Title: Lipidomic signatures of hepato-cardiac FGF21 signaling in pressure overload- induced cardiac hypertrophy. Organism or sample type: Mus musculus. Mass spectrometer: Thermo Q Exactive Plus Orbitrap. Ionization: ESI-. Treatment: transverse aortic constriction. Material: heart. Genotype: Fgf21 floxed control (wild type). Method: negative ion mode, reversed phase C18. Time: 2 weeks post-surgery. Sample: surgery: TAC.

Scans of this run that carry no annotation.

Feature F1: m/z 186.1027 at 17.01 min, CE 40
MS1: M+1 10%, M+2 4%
57.9740(0.033), 61.9868(0.130), 99.9243(0.057), 100.9446(0.090), 115.9194(1.000), 116.9195(0.048), 127.8882(0.032), 145.0756(0.033), 170.0713(0.107), 186.1029(0.497)

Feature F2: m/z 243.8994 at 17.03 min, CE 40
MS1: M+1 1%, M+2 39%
61.9868(1.000), 115.9193(0.117), 119.9224(0.020), 151.9124(0.021), 158.9744(0.021), 197.9058(0.208), 243.8997(0.248)

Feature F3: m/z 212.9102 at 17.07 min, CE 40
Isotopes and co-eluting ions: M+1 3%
68.9941(0.043), 112.9844(0.046), 116.9944(0.016), 118.9228(1.000), 152.9946(0.011), 164.9957(0.015), 173.0008(0.012), 192.9895(0.039), 193.0069(0.011), 212.9106(0.243)

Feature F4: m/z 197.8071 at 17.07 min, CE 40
61.9868(1.000), 69.9444(0.011), 76.1080(0.010), 99.9245(0.010), 103.9751(0.026), 119.9223(0.017), 157.9216(0.011), 160.8409(0.208), 162.8381(0.581), 197.8074(0.311)

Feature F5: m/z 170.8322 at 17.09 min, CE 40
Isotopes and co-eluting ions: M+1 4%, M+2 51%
61.9868(0.338), 82.9921(0.028), 92.9941(0.118), 104.9944(0.155), 124.8933(0.051), 125.8912(0.029), 127.0750(0.036), 130.9935(0.042), 142.9914(0.062), 170.8323(1.000)

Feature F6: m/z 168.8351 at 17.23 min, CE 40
87.0062(0.018), 92.9939(0.035), 115.9195(0.044), 120.9895(0.033), 125.0596(0.018), 125.0961(0.048), 128.9947(0.064), 137.9512(0.019), 148.9851(0.027), 168.8353(1.000)

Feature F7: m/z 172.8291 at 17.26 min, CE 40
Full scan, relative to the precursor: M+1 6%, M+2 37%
59.0123(0.028), 61.9868(0.246), 87.0073(0.034), 104.9946(0.034), 111.0800(0.092), 127.8718(0.035), 128.8793(0.034), 132.9892(0.057), 152.9951(0.042), 172.8298(1.000)

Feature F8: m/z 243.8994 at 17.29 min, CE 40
61.9868(1.000), 115.9193(0.134), 119.9224(0.020), 151.9124(0.025), 158.9744(0.023), 197.9058(0.199), 243.8998(0.235)

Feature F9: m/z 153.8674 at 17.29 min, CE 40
61.9868(0.043), 79.0919(0.014), 107.1382(0.016), 118.8991(0.015), 153.8676(1.000)

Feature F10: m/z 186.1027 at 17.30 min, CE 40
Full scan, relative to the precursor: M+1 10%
57.9741(0.040), 61.9868(0.126), 99.9243(0.049), 100.9448(0.090), 115.9193(1.000), 116.9195(0.040), 116.9271(0.030), 127.8886(0.046), 170.0717(0.089), 186.1026(0.442)

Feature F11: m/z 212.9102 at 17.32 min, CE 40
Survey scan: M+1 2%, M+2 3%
68.9940(0.042), 112.9841(0.045), 116.9945(0.012), 118.9228(1.000), 164.9960(0.014), 173.0011(0.016), 192.9894(0.044), 193.0072(0.013), 197.9910(0.013), 212.9106(0.243)

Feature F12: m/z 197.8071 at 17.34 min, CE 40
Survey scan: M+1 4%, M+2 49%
61.9868(1.000), 68.9940(0.013), 99.9246(0.021), 103.9751(0.031), 112.9837(0.014), 119.9224(0.021), 151.9125(0.020), 160.8411(0.359), 162.8381(0.955), 197.8074(0.539)

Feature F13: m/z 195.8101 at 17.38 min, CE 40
61.9868(0.446), 69.9429(0.017), 99.9246(0.014), 111.9340(0.011), 125.0127(0.012), 149.8572(0.032), 158.8452(0.019), 160.8411(1.000), 181.0015(0.012), 195.8103(0.372)

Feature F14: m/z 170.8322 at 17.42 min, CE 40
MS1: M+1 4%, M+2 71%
61.9868(0.237), 92.9944(0.134), 102.9984(0.031), 104.9942(0.135), 120.9897(0.029), 124.8932(0.038), 125.8914(0.034), 127.0751(0.044), 142.9914(0.117), 170.8323(1.000)

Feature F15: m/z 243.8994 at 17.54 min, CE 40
61.9868(1.000), 115.9193(0.098), 119.9224(0.020), 151.9124(0.024), 158.9744(0.014), 197.9058(0.208), 243.8998(0.228)

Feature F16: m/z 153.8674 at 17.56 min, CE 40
61.9868(0.037), 67.9376(0.021), 81.0479(0.021), 153.8675(1.000)

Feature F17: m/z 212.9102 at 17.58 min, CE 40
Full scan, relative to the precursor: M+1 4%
68.9941(0.049), 112.9840(0.049), 118.9228(1.000), 144.9895(0.017), 164.9958(0.017), 172.9856(0.013), 173.0003(0.013), 192.9899(0.040), 197.9918(0.015), 212.9103(0.242)

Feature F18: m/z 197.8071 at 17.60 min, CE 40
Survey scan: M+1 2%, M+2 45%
61.9868(0.554), 69.0197(0.021), 99.9244(0.011), 103.9750(0.016), 119.9222(0.013), 160.8411(0.382), 162.8381(1.000), 197.8073(0.487)

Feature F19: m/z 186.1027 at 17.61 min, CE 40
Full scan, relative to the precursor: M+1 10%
61.9868(0.112), 100.9445(0.072), 115.9193(0.934), 116.9945(0.109), 142.8971(0.095), 145.0763(0.078), 158.8916(0.083), 170.0716(0.150), 184.0424(0.074), 186.1027(1.000)

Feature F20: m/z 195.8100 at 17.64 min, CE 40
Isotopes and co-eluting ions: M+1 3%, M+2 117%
61.9868(0.246), 149.8574(0.018), 158.8457(0.031), 160.8411(1.000), 195.8103(0.362)

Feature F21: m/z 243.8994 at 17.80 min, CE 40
61.9868(1.000), 115.9193(0.085), 119.9224(0.016), 151.9123(0.021), 158.9745(0.014), 197.9057(0.219), 243.8998(0.229)

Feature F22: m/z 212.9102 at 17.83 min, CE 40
68.9941(0.043), 112.9842(0.042), 116.9943(0.017), 118.9228(1.000), 144.9893(0.011), 152.9950(0.012), 164.9965(0.020), 173.0016(0.012), 192.9896(0.050), 212.9103(0.227)

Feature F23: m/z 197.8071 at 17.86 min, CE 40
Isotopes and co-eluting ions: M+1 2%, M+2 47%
61.9868(0.289), 103.9752(0.011), 160.8411(0.386), 162.8381(1.000), 197.8074(0.532)

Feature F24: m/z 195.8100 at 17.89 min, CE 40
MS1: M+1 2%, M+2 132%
61.9868(0.106), 158.8459(0.018), 160.8411(1.000), 195.8103(0.368)

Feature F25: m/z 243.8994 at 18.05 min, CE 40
61.9868(1.000), 115.9193(0.110), 119.9223(0.014), 151.9122(0.024), 158.9745(0.023), 197.9057(0.195), 243.8998(0.227)

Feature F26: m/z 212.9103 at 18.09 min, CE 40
68.9940(0.047), 112.9844(0.041), 116.9942(0.018), 118.9229(1.000), 144.9896(0.021), 152.9947(0.021), 173.0004(0.022), 192.9894(0.046), 197.9904(0.024), 212.9103(0.244)

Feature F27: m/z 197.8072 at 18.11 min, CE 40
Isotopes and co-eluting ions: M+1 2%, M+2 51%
61.9868(0.119), 160.8411(0.370), 162.8381(1.000), 197.8074(0.504)

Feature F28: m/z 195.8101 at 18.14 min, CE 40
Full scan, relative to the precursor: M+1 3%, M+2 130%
61.9868(0.058), 158.8457(0.019), 160.8411(1.000), 195.8104(0.386)

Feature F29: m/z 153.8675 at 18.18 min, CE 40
61.9936(0.015), 96.0015(0.016), 153.8675(1.000)

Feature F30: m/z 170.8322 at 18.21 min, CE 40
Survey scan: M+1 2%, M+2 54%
61.9868(0.127), 79.9559(0.031), 92.9943(0.149), 104.9943(0.125), 120.9886(0.031), 124.8933(0.033), 127.0754(0.049), 130.9934(0.042), 142.9913(0.152), 170.8324(1.000)

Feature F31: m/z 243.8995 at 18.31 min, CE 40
61.9868(1.000), 115.9194(0.181), 119.9221(0.017), 151.9124(0.028), 158.9746(0.036), 197.9058(0.207), 243.8999(0.227)

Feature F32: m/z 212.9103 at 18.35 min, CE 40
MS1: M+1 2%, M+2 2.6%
68.9941(0.038), 112.9842(0.052), 116.9938(0.022), 118.9229(1.000), 144.9895(0.016), 154.9813(0.015), 164.9951(0.019), 192.9901(0.056), 197.9908(0.020), 212.9106(0.269)

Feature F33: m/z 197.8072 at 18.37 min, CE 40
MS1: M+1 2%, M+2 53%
61.9868(0.084), 160.8412(0.367), 162.8382(1.000), 197.8074(0.595)

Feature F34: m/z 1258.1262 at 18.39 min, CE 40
167.1064(0.008), 183.1020(0.036), 235.1713(0.009), 268.1682(0.008), 371.2969(0.008), 439.3530(0.006), 643.5447(0.009), 972.1065(0.005), 1016.6476(0.006), 1258.1256(1.000)

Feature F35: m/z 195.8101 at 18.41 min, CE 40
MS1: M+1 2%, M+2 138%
61.9868(0.035), 158.8462(0.021), 160.8411(1.000), 195.8103(0.419)

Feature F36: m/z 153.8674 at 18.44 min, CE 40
54.0295(0.009), 95.0780(0.010), 118.8984(0.014), 153.8676(1.000)

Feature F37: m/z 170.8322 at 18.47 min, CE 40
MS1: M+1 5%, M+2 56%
53.9985(0.029), 61.9868(0.130), 92.9944(0.125), 104.9943(0.158), 115.9197(0.040), 120.9898(0.036), 127.0755(0.033), 142.9919(0.093), 152.9279(0.033), 170.8323(1.000)

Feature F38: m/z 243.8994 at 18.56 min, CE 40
61.9868(1.000), 115.9194(0.304), 119.9222(0.011), 151.9124(0.027), 158.9748(0.048), 197.9059(0.215), 217.9012(0.018), 243.9000(0.218)

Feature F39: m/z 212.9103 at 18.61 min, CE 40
68.9941(0.042), 112.9841(0.026), 116.9942(0.038), 118.9229(1.000), 164.9958(0.038), 169.0860(0.030), 173.0009(0.036), 180.8591(0.033), 192.9898(0.091), 212.9105(0.248)

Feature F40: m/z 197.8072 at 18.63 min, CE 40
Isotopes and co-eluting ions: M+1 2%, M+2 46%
61.9868(0.057), 160.8412(0.371), 162.8381(1.000), 197.8073(0.552)

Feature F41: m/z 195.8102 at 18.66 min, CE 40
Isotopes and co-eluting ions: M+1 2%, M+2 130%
61.9868(0.032), 158.8457(0.021), 160.8411(1.000), 195.8104(0.396)

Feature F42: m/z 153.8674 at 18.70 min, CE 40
50.0270(0.013), 54.0396(0.012), 61.9865(0.015), 70.9076(0.013), 153.8675(1.000)

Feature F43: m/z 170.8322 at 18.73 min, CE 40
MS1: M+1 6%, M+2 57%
61.9867(0.082), 78.0993(0.027), 79.9696(0.026), 92.9941(0.064), 104.9942(0.116), 127.0754(0.051), 142.9915(0.083), 170.8322(1.000)

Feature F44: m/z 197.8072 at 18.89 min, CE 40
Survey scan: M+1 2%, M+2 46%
61.9869(0.022), 160.8411(0.363), 162.8381(1.000), 197.8073(0.566)

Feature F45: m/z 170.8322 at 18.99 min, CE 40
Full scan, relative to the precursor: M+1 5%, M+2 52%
92.9941(0.062), 104.9941(0.073), 120.9893(0.020), 126.9930(0.009), 127.0747(0.018), 130.9937(0.014), 142.9914(0.040), 144.0193(0.011), 150.9999(0.012), 170.8324(1.000)

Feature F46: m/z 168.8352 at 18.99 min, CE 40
92.9941(0.029), 104.9945(0.012), 120.9890(0.018), 125.0594(0.015), 125.0957(0.034), 128.9943(0.046), 148.9841(0.028), 149.0020(0.013), 168.8353(1.000)

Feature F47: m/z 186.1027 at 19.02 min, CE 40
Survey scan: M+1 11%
92.9941(0.034), 99.9241(0.077), 115.9193(0.401), 116.9945(0.050), 127.8873(0.035), 142.8970(0.045), 145.0762(0.047), 158.8922(0.069), 170.0711(0.172), 186.1028(1.000)

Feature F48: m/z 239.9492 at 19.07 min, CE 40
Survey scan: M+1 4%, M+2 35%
61.6782(0.541), 63.7297(0.454), 69.5557(1.000), 73.3988(0.467), 81.6707(0.488), 162.6588(0.609), 163.9619(0.515), 190.6415(0.607), 205.7928(0.479)

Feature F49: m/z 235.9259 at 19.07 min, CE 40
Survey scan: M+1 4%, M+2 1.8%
51.4320(0.357), 54.3690(0.345), 56.2222(0.297), 69.8673(0.491), 77.7971(0.362), 102.9472(0.345), 103.9185(1.000), 115.9203(0.388), 117.8042(0.344)

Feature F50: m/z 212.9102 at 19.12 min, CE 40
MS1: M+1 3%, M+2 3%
68.9941(0.045), 69.0790(0.032), 112.9840(0.051), 115.9195(0.034), 116.9278(0.014), 116.9943(0.015), 118.9229(1.000), 144.9899(0.023), 192.9904(0.044), 212.9104(0.232)

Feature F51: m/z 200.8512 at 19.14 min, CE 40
99.9243(1.000), 100.9245(0.015), 131.9143(0.020)

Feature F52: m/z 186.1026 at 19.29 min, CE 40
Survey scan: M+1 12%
61.9867(0.059), 99.9244(0.218), 100.9245(0.037), 101.9227(0.054), 115.9193(0.419), 116.9190(0.042), 142.8967(0.042), 145.0759(0.048), 170.0715(0.201), 186.1028(1.000)

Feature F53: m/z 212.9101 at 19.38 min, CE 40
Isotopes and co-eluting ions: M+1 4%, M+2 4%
68.9941(0.052), 112.9841(0.052), 115.9194(0.018), 116.9938(0.016), 118.9228(1.000), 144.9892(0.023), 164.9963(0.016), 172.9852(0.018), 192.9905(0.058), 212.9102(0.310)

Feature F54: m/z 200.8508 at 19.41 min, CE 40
99.9243(1.000), 100.9244(0.014), 131.9143(0.025)

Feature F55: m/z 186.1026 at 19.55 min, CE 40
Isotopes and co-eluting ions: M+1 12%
61.9866(0.050), 99.9244(0.154), 100.9446(0.052), 115.9193(0.429), 142.8971(0.030), 145.0759(0.056), 158.8917(0.035), 170.0717(0.180), 180.9368(0.020), 186.1028(1.000)

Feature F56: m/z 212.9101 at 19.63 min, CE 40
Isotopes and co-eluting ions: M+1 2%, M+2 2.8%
68.9942(0.050), 99.9240(0.021), 112.9842(0.026), 115.9196(0.018), 118.9228(1.000), 164.9958(0.035), 192.9906(0.070), 196.0298(0.016), 212.9104(0.277)

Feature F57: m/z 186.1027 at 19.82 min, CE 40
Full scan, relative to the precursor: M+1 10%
61.9869(0.030), 99.9244(0.123), 100.9445(0.038), 115.9193(0.182), 116.9949(0.023), 142.8966(0.059), 145.0759(0.055), 158.8922(0.033), 170.0716(0.218), 186.1029(1.000)

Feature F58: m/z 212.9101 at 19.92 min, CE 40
68.9942(0.037), 112.9842(0.057), 116.9939(0.022), 118.9229(1.000), 144.9890(0.021), 164.9950(0.025), 192.9900(0.045), 212.9102(0.262)
